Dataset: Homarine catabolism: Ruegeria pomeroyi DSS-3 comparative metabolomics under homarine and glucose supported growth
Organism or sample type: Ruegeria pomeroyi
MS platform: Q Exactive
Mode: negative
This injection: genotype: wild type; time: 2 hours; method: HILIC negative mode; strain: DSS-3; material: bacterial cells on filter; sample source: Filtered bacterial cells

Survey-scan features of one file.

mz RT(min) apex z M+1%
159.030 21.25 4.5e4 - -
203.057 21.26 4.3e4 - -
61.001 21.28 1.9e5 - -
85.003 21.28 3.7e4 - -
94.992 21.29 2.8e5 - -
182.056 21.36 5.6e4 - -
158.035 21.36 4.9e4 - -
141.066 21.36 4.8e4 - -
94.040 21.36 3.9e4 - -
88.039 21.36 3.5e4 - -
61.009 21.38 8.1e4 - -
180.077 21.38 4.7e4 - -
196.062 21.38 4.0e4 - -
229.084 21.38 3.9e4 - -
76.987 21.41 9.3e4 - -
79.029 21.41 5.3e4 - -
71.013 21.41 4.1e4 - -
117.091 21.41 3.9e4 - -
147.030 21.42 5.2e4 - -
320.896 21.44 5.7e4 - -
276.932 21.45 4.3e4 - -
61.026 21.47 5.8e4 - -
61.004 21.49 4.3e4 - -
123.030 21.49 4.0e4 - -
156.056 21.49 3.9e4 - -
97.003 21.50 3.5e4 - -
156.907 21.52 1.7e5 - -
157.908 21.52 5.1e4 - -
248.973 21.52 4.6e4 - -
137.054 21.52 4.2e4 - -
167.056 21.52 3.9e4 - -
164.065 21.52 3.5e4 - -
160.909 21.54 7.1e4 - -
147.055 21.54 3.9e4 - -
147.019 21.54 3.4e4 - -
158.908 21.55 5.6e4 - -
61.008 21.55 4.7e4 - -
61.016 21.57 2.0e5 - -
188.939 21.57 5.8e4 - -
118.941 21.58 5.0e4 - -
210.078 21.58 4.6e4 - -
174.078 21.60 4.7e4 - -
199.170 21.60 4.1e4 - -
168.077 21.60 3.9e4 - -
94.992 21.62 2.9e5 - -
203.093 21.62 4.9e4 - -
176.082 21.62 4.2e4 - -
226.817 21.62 4.1e4 - -
220.936 21.66 5.3e4 - -
262.907 21.68 4.7e4 - -
153.030 21.68 3.4e4 - -
82.040 21.70 2.5e5 - -
90.009 21.70 1.5e5 - -
94.040 21.70 4.7e4 - -
172.051 21.70 4.7e4 - -
135.038 21.70 4.3e4 - -
162.078 21.70 4.1e4 - -
85.003 21.70 3.9e4 - -
185.046 21.70 3.4e4 - -
61.017 21.71 1.4e5 - -
225.089 21.71 5.1e4 - -
228.932 21.71 4.8e4 - -
97.003 21.71 4.5e4 - -
230.104 21.71 4.2e4 - -
204.913 21.73 4.4e4 - -
147.055 21.73 3.4e4 - -
204.089 21.74 4.8e4 - -
61.036 21.76 1.0e5 - -
88.987 21.76 3.7e4 - -
154.959 21.76 3.4e4 - -
203.057 21.78 4.3e4 - -
207.088 21.79 3.5e4 - -
229.084 21.79 3.5e4 - -
61.017 21.81 1.6e5 - -
214.081 21.81 8.8e4 - -
115.050 21.81 3.8e4 - -
94.992 21.82 3.3e5 - -
165.018 21.82 5.0e4 - -
182.056 21.84 4.3e4 - -
61.026 21.86 4.8e4 - -
153.030 21.86 4.8e4 - -
61.115 21.87 1.7e5 - -
149.035 21.87 5.5e4 - -
217.073 21.87 5.2e4 - -
115.029 21.87 4.4e4 - -
199.062 21.87 4.3e4 - -
196.062 21.87 4.0e4 - -
117.091 21.87 4.0e4 - -
169.051 21.87 3.9e4 - -
117.045 21.87 3.8e4 - -
256.890 21.87 3.3e4 - -
158.035 21.90 3.3e4 - -
105.045 21.92 3.3e5 - -
183.067 21.92 4.8e4 - -
248.973 21.95 3.8e4 - -
61.008 21.97 6.7e4 - -
214.080 22.00 1.1e5 - -
116.958 22.00 5.3e4 - -
115.006 22.00 3.6e4 - -
142.040 22.02 4.2e4 - -
66.008 22.05 2.9e5 - -
203.057 22.05 5.9e4 - -
99.055 22.05 5.4e4 - -
152.034 22.05 5.4e4 - -
232.084 22.05 4.9e4 - -
123.030 22.05 4.8e4 - -
137.054 22.05 4.6e4 - -
226.814 22.05 3.9e4 - -
220.936 22.05 3.9e4 - -
85.003 22.05 3.8e4 - -
61.014 22.06 6.9e4 - -
115.002 22.06 3.4e4 - -
217.072 22.08 3.8e4 - -
146.024 22.08 3.8e4 - -
61.003 22.09 6.5e4 - -
200.094 22.09 4.6e4 - -
225.089 22.09 4.3e4 - -
147.055 22.09 4.2e4 - -
112.003 22.09 4.1e4 - -
117.091 22.09 3.8e4 - -
194.939 22.09 3.7e4 - -
167.057 22.09 3.7e4 - -
191.093 22.11 5.3e4 - -
168.041 22.11 5.3e4 - -
61.027 22.11 4.7e4 - -
108.044 22.11 3.3e4 - -
61.037 22.13 4.4e4 - -
96.984 22.14 4.2e4 - -
98.966 22.14 3.4e4 - -
122.071 22.16 3.3e4 - -
112.039 22.17 7.3e4 - -
199.170 22.19 4.3e4 - -
226.816 22.21 4.4e4 - -
79.029 22.21 4.0e4 - -
204.913 22.21 3.6e4 - -
243.100 22.22 3.9e4 - -
147.019 22.22 3.8e4 - -
283.637 22.24 3.6e4 - -
82.040 22.25 2.2e5 - -
94.003 22.25 8.9e4 - -
207.088 22.25 4.5e4 - -
176.057 22.25 4.0e4 - -
76.003 22.27 7.4e4 - -
115.029 22.27 3.9e4 - -
160.051 22.29 1.5e5 - -
177.041 22.29 5.3e4 - -
210.078 22.29 5.2e4 - -
200.094 22.29 4.6e4 - -
158.035 22.29 4.3e4 - -
102.018 22.29 3.8e4 - -
121.051 22.30 3.6e5 - -
230.104 22.30 5.3e4 - -
127.014 22.30 4.1e4 - -
219.088 22.30 4.0e4 - -
182.056 22.30 3.6e4 - -
61.016 22.33 1.2e5 - -
124.000 22.33 4.2e4 - -
94.040 22.33 4.1e4 - -
167.057 22.33 4.1e4 - -
61.017 22.35 1.3e5 - -
200.057 22.37 3.9e4 - -
159.030 22.38 6.1e4 - -
176.082 22.38 5.2e4 - -
95.060 22.38 4.2e4 - -
220.936 22.38 4.1e4 - -
88.987 22.38 3.9e4 - -
168.077 22.38 3.5e4 - -
61.004 22.41 4.3e4 - -
96.984 22.43 4.6e4 - -
248.973 22.43 4.0e4 - -
154.946 22.45 1.3e5 - -
237.124 22.45 5.1e4 - -
246.930 22.45 4.6e4 - -
117.091 22.45 3.6e4 - -
143.045 22.45 3.3e4 - -
122.966 22.46 8.9e4 - -
314.886 22.46 4.7e4 - -
194.939 22.46 3.8e4 - -
61.026 22.48 4.9e4 - -
103.039 22.48 3.9e4 - -
199.170 22.49 5.2e4 - -
188.939 22.51 5.9e4 - -
147.019 22.51 4.1e4 - -
146.024 22.53 4.1e4 - -
214.080 22.54 9.6e4 - -
182.056 22.54 3.6e4 - -
162.959 22.56 1.1e5 - -
173.957 22.56 5.1e4 - -
152.034 22.56 3.9e4 - -
328.879 22.56 3.4e4 - -
115.075 22.57 2.1e5 - -
93.027 22.57 3.9e4 - -
228.932 22.59 6.0e4 - -
117.045 22.59 3.6e4 - -
61.036 22.61 1.0e5 - -
99.007 22.61 4.8e4 - -
220.084 22.61 4.3e4 - -
61.008 22.64 7.7e4 - -
196.062 22.64 5.6e4 - -
115.029 22.65 4.1e4 - -
225.089 22.65 3.7e4 - -
158.071 22.65 3.3e4 - -
61.003 22.67 8.6e4 - -
174.954 22.67 3.4e4 - -
131.035 22.68 3.3e5 - -
130.040 22.68 2.8e5 - -
123.055 22.68 2.4e5 - -
192.077 22.68 4.0e4 - -
95.024 22.70 3.6e5 - -
113.034 22.70 1.9e5 - -
214.080 22.70 1.1e5 - -
171.138 22.70 6.8e4 - -
126.030 22.70 6.7e4 - -
61.008 22.70 6.7e4 - -
147.055 22.70 5.0e4 - -
160.909 22.70 4.7e4 - -
229.084 22.70 4.4e4 - -
128.009 22.70 3.3e4 - -
94.029 22.72 1.1e5 - -
144.974 22.72 5.8e4 - -
115.006 22.72 4.9e4 - -
143.070 22.72 3.8e4 - -
124.002 22.72 3.5e4 - -
125.071 22.72 3.4e4 - -
200.094 22.73 5.9e4 - -
228.069 22.73 4.5e4 - -
230.068 22.73 3.9e4 - -
181.072 22.73 3.5e4 - -
132.029 22.75 4.9e4 - -
118.941 22.76 6.8e4 - -
61.017 22.78 1.2e5 - -
103.039 22.78 4.1e4 - -
61.017 22.83 1.4e5 - -
96.984 22.84 5.4e4 - -
108.044 22.86 4.1e4 - -
188.954 22.86 3.9e4 - -
90.008 22.88 1.8e5 - -
314.886 22.88 4.9e4 - -
185.046 22.88 4.5e4 - -
167.045 22.88 4.3e4 - -
94.963 22.88 3.5e4 - -
196.935 22.89 5.7e4 - -
153.066 22.89 5.4e4 - -
188.093 22.89 4.6e4 - -
135.038 22.89 4.3e4 - -
238.888 22.89 4.1e4 - -
61.014 22.91 6.1e4 - -
158.908 22.91 5.5e4 - -
157.011 22.91 5.0e4 - -
328.879 22.91 3.8e4 - -
225.089 22.96 6.0e4 - -
164.065 22.96 5.0e4 - -
110.037 22.97 4.1e4 - -
165.066 23.02 4.4e4 - -
143.035 23.02 4.2e4 - -
90.008 23.03 2.3e5 - -
76.987 23.03 1.8e5 - -
145.040 23.03 4.6e4 - -
139.061 23.03 4.6e4 - -
206.068 23.03 4.4e4 - -
213.073 23.05 1.2e5 - -
328.925 23.05 9.3e4 - -
122.071 23.05 6.6e4 - -
121.059 23.05 4.7e4 - -
246.100 23.05 4.5e4 - -
61.016 23.07 2.6e5 - -
214.080 23.07 8.8e4 - -
61.004 23.07 7.1e4 - -
124.002 23.07 6.8e4 - -
95.060 23.07 5.7e4 - -
158.071 23.08 8.2e4 - -
166.956 23.08 8.1e4 - -
142.061 23.08 6.8e4 - -
93.027 23.08 6.2e4 - -
246.930 23.08 5.7e4 - -
71.013 23.10 7.2e4 - -
154.959 23.10 6.7e4 - -
157.011 23.10 5.6e4 - -
61.027 23.10 5.3e4 - -
154.025 23.10 5.3e4 - -
61.007 23.10 5.2e4 - -
176.065 23.10 4.6e4 - -
140.965 23.11 9.3e4 - -
204.052 23.11 4.6e4 - -
88.987 23.11 3.8e4 - -
140.034 23.11 3.7e4 - -
61.017 23.13 2.7e5 - -
163.050 23.13 6.9e4 - -
240.089 23.13 4.7e4 - -
96.027 23.13 4.2e4 - -
61.115 23.14 1.6e5 - -
161.082 23.14 1.1e5 - -
254.919 23.14 5.5e4 - -
248.078 23.19 4.9e4 - -
96.044 23.19 4.9e4 - -
230.104 23.21 6.8e4 - -
226.813 23.21 6.4e4 - -
180.957 23.22 1.0e5 - -
164.938 23.24 5.6e4 - -
61.004 23.24 5.5e4 - -
144.974 23.24 5.5e4 - -
166.025 23.24 4.5e4 - -
237.124 23.24 4.5e4 - -
61.017 23.25 2.7e5 - -
256.890 23.25 8.3e4 - -
80.011 23.25 4.3e4 - -
262.907 23.29 8.0e4 - -
210.078 23.29 6.9e4 - -
148.062 23.29 6.9e4 - -
158.908 23.29 6.4e4 - -
155.035 23.29 5.3e4 - -
128.009 23.29 4.2e4 - -
116.927 23.30 1.3e5 - -
104.024 23.30 1.1e5 - -
183.067 23.32 7.7e4 - -
208.072 23.32 6.8e4 - -
205.159 23.32 5.8e4 - -
227.057 23.32 5.3e4 - -
165.049 23.32 4.4e4 - -
117.045 23.35 7.9e4 - -
100.998 23.35 7.5e4 - -
128.045 23.35 7.2e4 - -
154.959 23.35 7.0e4 - -
151.070 23.35 5.6e4 - -
254.919 23.35 4.4e4 - -
157.011 23.36 6.8e4 - -
109.022 23.36 6.7e4 - -
174.041 23.36 6.6e4 - -
93.027 23.36 6.0e4 - -
241.084 23.36 5.4e4 - -
76.990 23.36 5.3e4 - -
61.037 23.36 5.2e4 - -
259.095 23.36 4.9e4 - -
152.082 23.36 4.1e4 - -
112.039 23.38 2.2e5 - -
173.082 23.38 1.7e5 - -
160.909 23.38 7.1e4 - -
130.014 23.38 6.9e4 - -
96.027 23.38 5.7e4 - -
172.970 23.40 1.1e5 - -
61.009 23.40 1.1e5 - -
96.032 23.40 9.6e4 - -
84.044 23.40 5.8e4 - -
149.082 23.40 5.7e4 - -
163.025 23.40 5.5e4 - -
171.138 23.40 4.6e4 - -
124.002 23.41 6.2e4 - -
230.104 23.43 1.0e5 - -
250.948 23.43 8.8e4 - -
255.100 23.43 8.4e4 - -
229.084 23.43 6.5e4 - -
216.052 23.43 5.8e4 - -
173.957 23.44 5.3e4 - -
112.003 23.46 1.6e5 - -
122.071 23.48 9.3e4 - -
88.039 23.48 6.1e4 - -
94.963 23.48 5.6e4 - -
190.081 23.48 5.5e4 - -
124.027 23.48 4.5e4 - -
196.062 23.49 7.2e4 - -
80.012 23.49 5.3e4 - -
61.016 23.51 1.5e5 - -
156.056 23.51 8.4e4 - -
153.049 23.51 6.9e4 - -
178.025 23.51 5.9e4 - -
161.054 23.51 4.7e4 - -
133.040 23.52 3.2e5 - -
216.089 23.52 1.7e5 - -
198.078 23.52 1.3e5 - -
203.093 23.52 1.1e5 - -
174.078 23.52 9.1e4 - -
136.039 23.52 7.2e4 - -
118.008 23.52 6.8e4 - -
229.084 23.52 6.0e4 - -
61.016 23.54 2.3e5 - -
186.078 23.54 1.8e5 - -
214.080 23.54 9.6e4 - -
406.902 23.54 8.4e4 - -
157.061 23.54 6.4e4 - -
165.049 23.54 5.6e4 - -
215.068 23.54 5.5e4 - -
138.038 23.56 7.1e4 - -
144.974 23.56 5.7e4 - -
120.032 23.56 5.1e4 - -
103.029 23.59 5.4e4 - -
146.045 23.60 5.9e4 - -
122.071 23.60 5.4e4 - -
96.976 23.62 1.5e5 - -
103.039 23.62 6.7e4 - -
125.046 23.62 6.6e4 - -
159.040 23.62 6.0e4 - -
228.070 23.62 5.5e4 - -
283.264 23.62 5.3e4 - -
115.004 23.62 4.8e4 - -
173.056 23.62 4.6e4 - -
229.073 23.64 8.9e4 - -
183.052 23.64 6.8e4 - -
215.093 23.64 6.3e4 - -
236.079 23.64 5.9e4 - -
164.939 23.64 5.1e4 - -
